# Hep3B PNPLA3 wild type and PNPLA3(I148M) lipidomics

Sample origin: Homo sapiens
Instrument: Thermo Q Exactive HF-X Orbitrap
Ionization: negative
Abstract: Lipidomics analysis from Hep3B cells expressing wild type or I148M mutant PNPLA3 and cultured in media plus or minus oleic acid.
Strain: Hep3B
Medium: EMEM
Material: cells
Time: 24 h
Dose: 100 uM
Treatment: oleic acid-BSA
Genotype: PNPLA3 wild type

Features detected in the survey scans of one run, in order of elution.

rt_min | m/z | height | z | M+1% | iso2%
16.50 | 362.9413 | 4.0e4 | - | - | -
16.52 | 910.6589 | 1.3e5 | 1 | 59 | -
16.53 | 668.5766 | 1.2e5 | 1 | 46 | -
16.53 | 632.5986 | 7.0e4 | - | - | -
16.53 | 695.5956 | 6.9e4 | 1 | 53 | -
16.53 | 939.6795 | 6.7e4 | 1 | 75 | -
16.53 | 796.6679 | 4.4e4 | - | - | -
16.53 | 249.0292 | 4.1e4 | - | - | -
16.55 | 874.7007 | 9.8e4 | 1 | 49 | -
16.55 | 711.5592 | 6.3e4 | - | - | -
16.55 | 582.8805 | 5.1e4 | - | - | -
16.55 | 898.6991 | 4.0e4 | 1 | 54 | -
16.58 | 650.6093 | 4.4e4 | - | - | -
16.59 | 730.5760 | 2.2e5 | 1 | 52 | -
16.61 | 824.6182 | 1.9e5 | 1 | 57 | 14
16.61 | 786.6019 | 1.4e5 | 1 | 47 | -
16.61 | 776.6021 | 7.6e4 | - | - | -
16.61 | 708.6145 | 6.3e4 | - | - | -
16.61 | 312.1719 | 3.8e4 | - | - | -
16.63 | 781.6086 | 9.7e4 | - | - | -
16.63 | 831.5960 | 9.6e4 | - | - | -
16.63 | 719.5862 | 8.6e4 | - | - | -
16.63 | 348.9539 | 4.2e4 | - | - | -
16.64 | 1192.7852 | 4.6e4 | - | - | -
16.66 | 624.5934 | 2.6e5 | 1 | 49 | -
16.67 | 728.6409 | 1.4e5 | - | - | -
16.67 | 796.6293 | 1.1e5 | - | - | -
16.67 | 1397.8865 | 9.6e4 | - | - | -
16.67 | 734.5925 | 8.7e4 | - | - | -
16.67 | 313.2382 | 5.8e4 | - | - | -
16.67 | 790.6026 | 5.5e4 | - | - | -
16.67 | 874.6541 | 4.1e4 | - | - | -
16.69 | 1340.2405 | 2.4e5 | 1 | 73 | -
16.69 | 666.6017 | 2.0e5 | - | - | -
16.69 | 778.6575 | 1.8e5 | 1 | 69 | -
16.69 | 452.9227 | 1.4e5 | - | - | -
16.69 | 234.9291 | 9.7e4 | - | - | -
16.69 | 760.9891 | 7.9e4 | - | - | -
16.69 | 344.9789 | 7.2e4 | - | - | -
16.69 | 588.8979 | 6.5e4 | - | - | -
16.69 | 726.5415 | 5.5e4 | - | - | -
16.69 | 848.6166 | 5.3e4 | - | - | -
16.69 | 206.9419 | 4.9e4 | - | - | -
16.69 | 229.1442 | 4.2e4 | - | - | -
16.70 | 1330.2092 | 1.5e5 | 1 | 81 | 80
16.70 | 446.9054 | 9.6e4 | - | - | -
16.70 | 692.2728 | 8.5e4 | - | - | -
16.70 | 859.6292 | 7.2e4 | - | - | -
16.70 | 302.8296 | 6.8e4 | - | - | -
16.70 | 732.6291 | 4.3e4 | - | - | -
16.70 | 792.5438 | 4.2e4 | - | - | -
16.70 | 877.7008 | 4.1e4 | - | - | -
16.70 | 372.9013 | 4.1e4 | - | - | -
16.72 | 214.4291 | 1.7e5 | - | - | -
16.72 | 654.6054 | 6.9e4 | - | - | -
16.72 | 972.7352 | 6.9e4 | - | - | -
16.73 | 556.5003 | 5.8e4 | - | - | -
16.75 | 913.6629 | 3.7e5 | 1 | 55 | 19
16.75 | 1194.8079 | 7.0e4 | - | - | -
16.75 | 705.5764 | 6.8e4 | - | - | -
16.75 | 850.6334 | 6.2e4 | - | - | -
16.75 | 699.4961 | 5.4e4 | - | - | -
16.76 | 836.6169 | 2.9e5 | 1 | 62 | 20
16.76 | 1001.8425 | 5.3e4 | 1 | 100 | 54
16.78 | 785.6527 | 1.5e5 | 1 | 41 | -
16.78 | 826.6776 | 1.3e5 | 1 | 47 | -
16.78 | 1059.8906 | 1.2e5 | 1 | 54 | -
16.78 | 991.9028 | 1.2e5 | 1 | 65 | -
16.78 | 940.6707 | 9.1e4 | 1 | 46 | -
16.78 | 1126.8523 | 5.5e4 | - | - | -
16.78 | 732.5917 | 5.2e4 | - | - | -
16.78 | 766.5401 | 3.8e4 | - | - | -
16.79 | 1096.8564 | 9.0e4 | - | - | -
16.79 | 982.6542 | 6.7e4 | - | - | -
16.81 | 314.1121 | 4.8e4 | - | - | -
16.82 | 900.6462 | 5.9e4 | 1 | 73 | -
16.84 | 882.7036 | 2.1e5 | 1 | 59 | 15
16.84 | 758.6072 | 1.6e5 | 1 | 43 | -
16.84 | 640.5795 | 1.1e5 | 1 | 47 | -
16.84 | 950.6900 | 4.0e4 | - | - | -
16.85 | 981.6501 | 1.2e5 | - | - | -
16.85 | 1049.6372 | 6.0e4 | - | - | -
16.85 | 313.2384 | 3.9e4 | - | - | -
16.87 | 780.5816 | 2.5e5 | 1 | 53 | -
16.87 | 678.6036 | 5.2e4 | - | - | -
16.87 | 1058.7502 | 5.2e4 | - | - | -
16.87 | 752.6405 | 4.6e4 | - | - | -
16.88 | 741.6515 | 1.1e5 | - | - | -
16.88 | 708.6076 | 5.0e4 | - | - | -
16.88 | 1191.7813 | 4.8e4 | - | - | -
16.88 | 650.5166 | 3.9e4 | - | - | -
16.90 | 809.6397 | 9.7e4 | 1 | 63 | -
16.90 | 868.6041 | 5.2e4 | 1 | 65 | -
16.93 | 897.6796 | 5.1e4 | - | - | -
16.93 | 956.5903 | 4.1e4 | - | - | -
16.93 | 1044.8564 | 4.0e4 | - | - | -
16.95 | 894.6200 | 3.4e5 | 1 | 50 | 19
16.95 | 762.5999 | 2.1e5 | 1 | 43 | 26
16.95 | 1057.7472 | 6.9e4 | - | - | -
16.95 | 839.6193 | 5.3e4 | - | - | -
16.95 | 1030.5951 | 5.2e4 | 1 | 52 | -
16.95 | 722.5894 | 3.8e4 | - | - | -
16.96 | 1083.7631 | 2.1e5 | 1 | 78 | 36
16.96 | 962.6079 | 1.2e5 | 1 | 52 | -
16.96 | 824.6190 | 6.6e4 | - | - | -
16.96 | 697.6114 | 5.7e4 | - | - | -
16.96 | 796.6290 | 5.5e4 | - | - | -
16.96 | 1029.7716 | 3.8e4 | - | - | -
16.98 | 748.6080 | 1.6e5 | 1 | 45 | 14
16.98 | 1194.8092 | 1.2e5 | 1 | 71 | 39
16.98 | 680.6199 | 1.2e5 | 1 | 55 | -
16.98 | 781.6089 | 9.0e4 | - | - | -
16.98 | 696.6101 | 6.0e4 | - | - | -
16.98 | 723.6261 | 5.6e4 | 1 | 42 | -
16.98 | 812.5846 | 5.2e4 | - | - | -
16.99 | 778.6383 | 5.8e4 | - | - | -
17.01 | 520.9098 | 1.3e5 | - | - | -
17.01 | 248.8865 | 4.0e4 | - | - | -
17.02 | 242.9944 | 4.3e4 | - | - | -
17.02 | 861.5933 | 4.0e4 | - | - | -
17.04 | 1097.8593 | 4.2e4 | - | - | -
17.05 | 810.6821 | 2.1e5 | 1 | 61 | -
17.05 | 300.0963 | 1.3e5 | - | - | -
17.05 | 1095.8527 | 1.2e5 | - | - | -
17.05 | 920.6759 | 8.7e4 | - | - | -
17.05 | 710.6493 | 5.5e4 | - | - | -
17.05 | 942.6201 | 3.7e4 | - | - | -
17.07 | 873.6776 | 1.4e5 | 1 | 46 | 21
17.07 | 848.6560 | 9.7e4 | 1 | 42 | -
17.07 | 992.6628 | 8.9e4 | 1 | 55 | -
17.07 | 771.6393 | 6.9e4 | - | - | -
17.07 | 954.6975 | 4.4e4 | - | - | -
17.08 | 774.6001 | 2.0e5 | 1 | 61 | 20
17.08 | 244.9004 | 6.9e4 | - | - | -
17.08 | 779.6141 | 5.5e4 | - | - | -
17.08 | 348.9539 | 5.3e4 | - | - | -
17.08 | 582.8805 | 4.3e4 | - | - | -
17.10 | 806.5976 | 3.4e5 | 1 | 71 | 25
17.10 | 766.6175 | 1.5e5 | 1 | 44 | -
17.10 | 698.6310 | 1.0e5 | - | - | -
17.10 | 778.6092 | 6.0e4 | - | - | -
17.10 | 772.6422 | 5.9e4 | 1 | 55 | -
17.10 | 214.4320 | 5.7e4 | - | - | -
17.10 | 921.6789 | 5.3e4 | - | - | -
17.10 | 1411.9024 | 4.8e4 | - | - | -
17.11 | 646.6138 | 3.7e5 | 1 | 46 | 14
17.11 | 664.6253 | 4.3e4 | - | - | -
17.11 | 842.5906 | 3.8e4 | - | - | -
17.13 | 274.9767 | 7.1e4 | - | - | -
17.13 | 744.5969 | 5.3e4 | - | - | -
17.15 | 868.6047 | 1.6e5 | 1 | 52 | 25
17.15 | 736.5839 | 8.5e4 | - | - | -
17.15 | 936.5918 | 6.8e4 | - | - | -
17.16 | 953.6938 | 7.9e4 | - | - | -
17.18 | 248.9449 | 4.8e4 | - | - | -
17.19 | 1009.7478 | 2.0e5 | 1 | 66 | 28
17.22 | 736.6111 | 2.1e5 | 1 | 54 | 16
17.22 | 696.6071 | 1.0e5 | 1 | 55 | 41
17.22 | 723.6260 | 7.6e4 | 1 | 43 | -
17.22 | 758.6274 | 4.0e4 | - | - | -
17.24 | 668.6202 | 2.8e5 | 1 | 51 | 10
17.24 | 873.6411 | 1.0e5 | 1 | 42 | -
17.24 | 690.6408 | 7.0e4 | 1 | 42 | -
17.24 | 956.6577 | 3.9e4 | - | - | -
17.25 | 888.6703 | 3.7e5 | 1 | 52 | -
17.27 | 986.6073 | 4.9e4 | - | - | -
17.29 | 694.6334 | 1.6e5 | - | - | -
17.29 | 918.6180 | 1.4e5 | 1 | 54 | -
17.29 | 1035.7638 | 7.6e4 | 1 | 67 | -
17.29 | 629.4431 | 5.0e4 | - | - | -
17.30 | 982.6726 | 6.2e4 | 1 | 56 | -
17.30 | 847.6625 | 5.9e4 | - | - | -
17.30 | 1193.6101 | 3.9e4 | - | - | -
17.31 | 876.6424 | 1.4e5 | 1 | 63 | 20
17.31 | 1029.8678 | 1.3e5 | 1 | 35 | -
17.31 | 685.5056 | 7.4e4 | - | - | -
17.31 | 1125.6227 | 6.7e4 | - | - | -
17.31 | 870.7038 | 3.8e4 | - | - | -
17.33 | 872.6383 | 1.8e5 | - | - | -
17.33 | 1001.8415 | 1.3e5 | 1 | 59 | 49
17.33 | 890.6725 | 1.1e5 | 1 | 39 | -
17.33 | 214.4286 | 8.5e4 | 2 | 37 | -
17.33 | 778.6373 | 6.7e4 | - | - | -
17.33 | 678.5485 | 5.8e4 | - | - | -
17.33 | 944.6604 | 4.9e4 | - | - | -
17.33 | 1058.6406 | 4.8e4 | - | - | -
17.33 | 911.7057 | 4.7e4 | - | - | -
17.33 | 860.1610 | 4.0e4 | - | - | -
17.33 | 869.6079 | 3.9e4 | - | - | -
17.34 | 995.6657 | 3.8e5 | 1 | 60 | 22
17.34 | 509.4936 | 2.6e5 | 1 | 43 | -
17.34 | 991.9018 | 1.9e5 | 1 | 60 | -
17.34 | 1063.6538 | 1.9e5 | 1 | 59 | 22
17.34 | 1125.8475 | 7.3e4 | 1 | 87 | -
17.34 | 973.6714 | 7.2e4 | - | - | -
17.34 | 1674.3797 | 6.6e4 | 1 | 69 | -
17.34 | 713.5372 | 5.3e4 | - | - | -
17.34 | 867.0852 | 3.9e4 | - | - | -
17.36 | 1059.8895 | 1.8e5 | 1 | 73 | 25
17.36 | 1131.6408 | 1.2e5 | 1 | 54 | -
17.36 | 849.6619 | 1.1e5 | - | - | -
17.36 | 712.6457 | 1.1e5 | 1 | 49 | -
17.36 | 820.6453 | 1.1e5 | 1 | 56 | -
17.36 | 990.6533 | 7.8e4 | - | - | -
17.36 | 922.6896 | 5.3e4 | 1 | 52 | -
17.36 | 1267.6144 | 4.6e4 | - | - | -
17.36 | 859.2317 | 4.1e4 | - | - | -
17.36 | 1261.5965 | 4.0e4 | - | - | -
17.38 | 800.6739 | 2.5e5 | - | - | -
17.38 | 896.6753 | 1.4e5 | 1 | 57 | 23
17.38 | 1208.8245 | 1.2e5 | 1 | 76 | 38
17.38 | 780.6340 | 1.1e5 | 1 | 39 | -
17.38 | 1057.6360 | 9.0e4 | - | - | -
17.38 | 1199.6280 | 7.8e4 | 1 | 47 | -
17.38 | 943.6518 | 6.9e4 | - | - | -
17.38 | 945.7274 | 4.9e4 | 1 | 73 | -
17.38 | 1194.6122 | 4.2e4 | - | - | -
17.39 | 732.6126 | 2.4e5 | 1 | 50 | 16
17.39 | 1041.6577 | 5.6e4 | - | - | -
17.39 | 917.6497 | 5.3e4 | - | - | -
17.39 | 275.0762 | 5.0e4 | - | - | -
17.39 | 1011.6395 | 5.0e4 | 1 | 99 | -
17.39 | 1008.8964 | 4.4e4 | - | - | -
17.40 | 989.6493 | 1.3e5 | - | - | -
17.40 | 974.6737 | 4.1e4 | - | - | -
17.42 | 670.5910 | 3.8e5 | 1 | 45 | 31
17.42 | 697.6099 | 2.2e5 | 1 | 40 | 20
17.42 | 634.6143 | 1.8e5 | 1 | 48 | -
17.42 | 826.6332 | 1.6e5 | 1 | 59 | 19
17.42 | 801.6777 | 5.6e4 | - | - | -
17.42 | 876.6837 | 5.3e4 | 1 | 55 | -
17.42 | 986.7577 | 5.1e4 | - | - | -
17.44 | 710.6274 | 1.9e5 | 1 | 53 | -
17.44 | 778.6156 | 1.8e5 | 1 | 47 | -
17.44 | 794.5962 | 7.6e4 | 1 | 70 | -
17.45 | 840.6504 | 7.1e4 | 1 | 66 | -
17.48 | 1378.1074 | 1.5e5 | 1 | 76 | 41
17.48 | 1301.0940 | 4.5e4 | - | - | -
17.48 | 249.0331 | 3.8e4 | - | - | -
17.49 | 1290.1520 | 5.7e4 | 1 | 102 | -
17.52 | 248.8898 | 3.9e4 | - | - | -
17.54 | 862.6539 | 6.4e4 | - | - | -
17.54 | 764.6061 | 3.8e4 | 1 | 74 | -
17.56 | 870.7042 | 9.8e4 | 1 | 64 | -
17.57 | 792.6186 | 8.2e4 | - | - | -
17.57 | 708.6478 | 3.9e4 | - | - | -
17.58 | 668.6120 | 1.3e5 | 1 | 54 | 47
17.58 | 695.6314 | 1.1e5 | 1 | 43 | -
17.60 | 866.6646 | 1.0e5 | - | - | -
17.61 | 706.6355 | 2.1e5 | 1 | 52 | -
17.61 | 774.6216 | 1.6e5 | 1 | 61 | 21
17.63 | 814.6347 | 2.4e5 | 1 | 57 | 23
17.63 | 852.6492 | 1.6e5 | 1 | 44 | -
17.65 | 784.6227 | 1.7e5 | 1 | 62 | -
17.65 | 758.6079 | 1.2e5 | 1 | 46 | -
17.66 | 248.9449 | 4.5e4 | - | - | -
17.68 | 867.6683 | 6.5e4 | - | - | -
17.68 | 674.6462 | 4.9e4 | - | - | -
17.69 | 710.6217 | 1.2e5 | 1 | 58 | 41
17.69 | 737.6415 | 9.5e4 | 1 | 47 | -
17.69 | 704.6568 | 7.8e4 | 1 | 46 | -
17.69 | 1085.7794 | 7.0e4 | 1 | 85 | 50
17.69 | 834.6278 | 6.1e4 | 1 | 44 | -
17.69 | 1006.7842 | 5.0e4 | 1 | 72 | -
17.71 | 642.5962 | 8.1e4 | - | - | -
17.71 | 772.6445 | 5.5e4 | - | - | -
17.71 | 773.6450 | 5.1e4 | - | - | -
17.71 | 748.6157 | 4.0e4 | - | - | -
17.73 | 694.6352 | 3.4e5 | 1 | 51 | -
17.73 | 762.6256 | 2.0e5 | - | - | -
17.73 | 766.6013 | 4.9e4 | - | - | -
17.73 | 669.6152 | 4.7e4 | - | - | -
17.74 | 682.6362 | 1.0e5 | 1 | 43 | -
17.75 | 750.6239 | 8.8e4 | 1 | 53 | -
17.75 | 864.6490 | 4.1e4 | 1 | 73 | -
17.77 | 747.6147 | 1.5e5 | - | - | -
17.77 | 227.9815 | 4.2e4 | - | - | -
17.80 | 249.0345 | 3.9e4 | - | - | -
17.82 | 1011.7636 | 3.5e5 | 1 | 59 | 22
17.82 | 786.6375 | 5.5e4 | 1 | 75 | -
17.82 | 692.6561 | 4.7e4 | - | - | -
17.83 | 1105.7664 | 1.1e5 | 1 | 59 | -
17.85 | 248.8881 | 4.3e4 | - | - | -
17.85 | 536.8839 | 4.0e4 | - | - | -
17.87 | 922.6513 | 4.5e4 | - | - | -
17.87 | 203.9405 | 4.5e4 | - | - | -
17.87 | 468.8963 | 4.3e4 | - | - | -
17.88 | 854.6641 | 3.3e5 | 1 | 68 | 22
17.88 | 214.4286 | 1.3e5 | - | - | -
17.88 | 668.6120 | 1.2e5 | - | - | -
17.88 | 780.6717 | 9.7e4 | 1 | 55 | -
17.88 | 792.6176 | 7.3e4 | - | - | -
17.88 | 694.2924 | 6.2e4 | - | - | -
17.88 | 311.2227 | 4.0e4 | - | - | -
17.90 | 241.9959 | 1.2e5 | - | - | -
17.90 | 339.1997 | 1.2e5 | - | - | -
17.90 | 202.9390 | 7.3e4 | - | - | -
17.90 | 567.5362 | 6.2e4 | - | - | -
17.90 | 326.1875 | 4.4e4 | - | - | -
17.90 | 619.4794 | 4.1e4 | - | - | -
17.90 | 728.5572 | 3.9e4 | - | - | -
17.90 | 730.5556 | 3.8e4 | - | - | -
17.91 | 874.7104 | 1.7e5 | - | - | -
17.91 | 720.5896 | 6.0e4 | - | - | -
17.91 | 738.5826 | 5.1e4 | - | - | -
17.91 | 556.8807 | 3.9e4 | - | - | -
17.93 | 236.9299 | 1.3e5 | - | - | -
17.93 | 884.7206 | 8.3e4 | - | - | -
17.95 | 656.8852 | 4.8e4 | - | - | -
17.97 | 941.6954 | 4.6e4 | - | - | -
17.98 | 873.7072 | 2.8e5 | - | - | -
17.98 | 875.7135 | 5.9e4 | - | - | -
18.00 | 843.5925 | 1.2e5 | 1 | 70 | 30
18.03 | 802.6331 | 2.5e5 | 1 | 59 | 16
18.03 | 692.6566 | 3.8e4 | - | - | -
18.05 | 1063.7943 | 4.7e4 | - | - | -
18.05 | 1443.9307 | 4.6e4 | 1 | 101 | -
18.05 | 795.5875 | 4.3e4 | - | - | -
18.06 | 896.6357 | 2.3e5 | 1 | 42 | 15
18.06 | 762.6003 | 2.1e5 | 1 | 47 | -
18.06 | 523.5093 | 1.9e5 | - | - | -
18.06 | 1032.6113 | 4.4e4 | - | - | -
18.08 | 720.6509 | 1.1e5 | 1 | 45 | -
18.08 | 964.6240 | 7.7e4 | 1 | 53 | -
18.09 | 788.6388 | 1.0e5 | - | - | -
18.11 | 708.6515 | 2.4e5 | - | - | -
18.11 | 776.6390 | 1.8e5 | - | - | -
18.11 | 204.9398 | 1.2e5 | - | - | -
18.11 | 719.5862 | 1.0e5 | - | - | -
18.11 | 1039.9016 | 5.2e4 | 1 | 77 | -
18.11 | 698.6226 | 4.0e4 | - | - | -
18.14 | 1343.9007 | 1.6e5 | 1 | 83 | 30
18.14 | 524.5127 | 8.2e4 | - | - | -
18.16 | 1469.9474 | 6.9e4 | 1 | 85 | -
18.17 | 696.6514 | 2.6e5 | 1 | 45 | 13
18.17 | 666.6408 | 2.6e5 | 1 | 45 | -
18.17 | 764.6392 | 1.6e5 | 1 | 53 | -
18.17 | 734.6283 | 1.4e5 | 1 | 42 | -
18.19 | 520.9098 | 3.1e5 | - | - | -
18.19 | 504.9365 | 3.7e4 | - | - | -
18.20 | 1391.8973 | 7.7e4 | 1 | 87 | -
18.20 | 214.4263 | 4.4e4 | - | - | -
18.22 | 1419.9295 | 1.6e5 | 1 | 90 | -
18.22 | 684.4548 | 3.8e4 | 2 | 95 | -
18.23 | 816.6499 | 4.4e4 | - | - | -
18.25 | 748.6167 | 4.3e4 | - | - | -
18.26 | 1496.9657 | 4.6e4 | - | - | -
18.30 | 697.4632 | 7.7e4 | 2 | 81 | -
18.31 | 1445.9457 | 2.8e5 | 1 | 90 | -
18.31 | 698.6230 | 5.7e4 | 1 | 57 | 49
18.31 | 692.6562 | 5.3e4 | 1 | 64 | -
18.31 | 1485.9013 | 4.3e4 | 1 | 93 | 43
18.31 | 1467.9283 | 3.9e4 | 1 | 96 | -
18.33 | 776.6389 | 2.9e5 | 1 | 71 | 30
18.33 | 1417.9143 | 1.5e5 | 1 | 90 | -
18.33 | 721.5863 | 4.2e4 | - | - | -
18.37 | 696.6518 | 1.2e5 | 1 | 51 | -
18.37 | 230.9312 | 8.5e4 | - | - | -
18.37 | 764.6402 | 6.5e4 | - | - | -
18.40 | 1357.9168 | 5.1e4 | 1 | 69 | -
18.42 | 1443.9289 | 1.9e5 | 1 | 77 | -
18.42 | 1065.8094 | 1.2e5 | 1 | 55 | 31
18.42 | 706.6723 | 1.2e5 | 1 | 49 | -
18.42 | 710.4710 | 7.8e4 | 2 | 78 | -
18.42 | 742.6316 | 5.7e4 | - | - | -
18.42 | 1511.9158 | 5.4e4 | 1 | 105 | 61
18.42 | 774.6592 | 4.7e4 | - | - | -
18.42 | 1579.9042 | 4.0e4 | 1 | 102 | -
18.43 | 942.7175 | 1.1e5 | 1 | 46 | -
18.43 | 538.5285 | 9.8e4 | 1 | 24 | -
18.45 | 1471.9624 | 2.1e5 | 1 | 85 | -
18.46 | 1383.9319 | 1.3e5 | 1 | 68 | 38
18.46 | 248.9480 | 5.1e4 | - | - | -
18.46 | 1013.7783 | 4.0e4 | 1 | 70 | -
18.48 | 1039.7946 | 2.8e5 | 1 | 78 | 24
18.48 | 842.6647 | 7.2e4 | 1 | 65 | -
18.48 | 538.9594 | 4.1e4 | - | - | -
18.48 | 1107.7823 | 3.9e4 | - | - | -
18.49 | 887.7222 | 1.2e5 | 1 | 77 | 32
18.49 | 248.8848 | 4.0e4 | - | - | -
18.51 | 820.7401 | 8.8e4 | 1 | 68 | -
18.54 | 1469.9443 | 1.2e5 | 1 | 76 | -
18.54 | 723.4785 | 5.6e4 | - | - | -
18.54 | 248.8888 | 5.4e4 | - | - | -
18.55 | 214.4304 | 5.7e4 | - | - | -
18.55 | 846.7554 | 5.1e4 | 1 | 60 | -
18.57 | 916.7020 | 1.1e5 | - | - | -
18.57 | 874.6915 | 5.6e4 | 1 | 64 | -
18.58 | 748.6448 | 3.7e5 | 1 | 50 | 13
18.58 | 1409.9491 | 1.7e5 | 1 | 87 | 43
18.58 | 670.6278 | 7.4e4 | 1 | 43 | -
18.60 | 1345.9164 | 1.5e5 | 1 | 79 | 36
18.61 | 848.6753 | 7.8e4 | 1 | 49 | -
18.63 | 917.7051 | 6.9e4 | - | - | -
18.66 | 1498.9808 | 8.4e4 | - | - | -
18.66 | 1462.9050 | 4.5e4 | - | - | -
18.67 | 1393.9139 | 1.1e5 | 1 | 77 | -
18.67 | 1435.9681 | 9.8e4 | 1 | 79 | 42
18.67 | 791.6574 | 5.3e4 | - | - | -
18.69 | 890.6859 | 6.0e4 | 1 | 64 | -
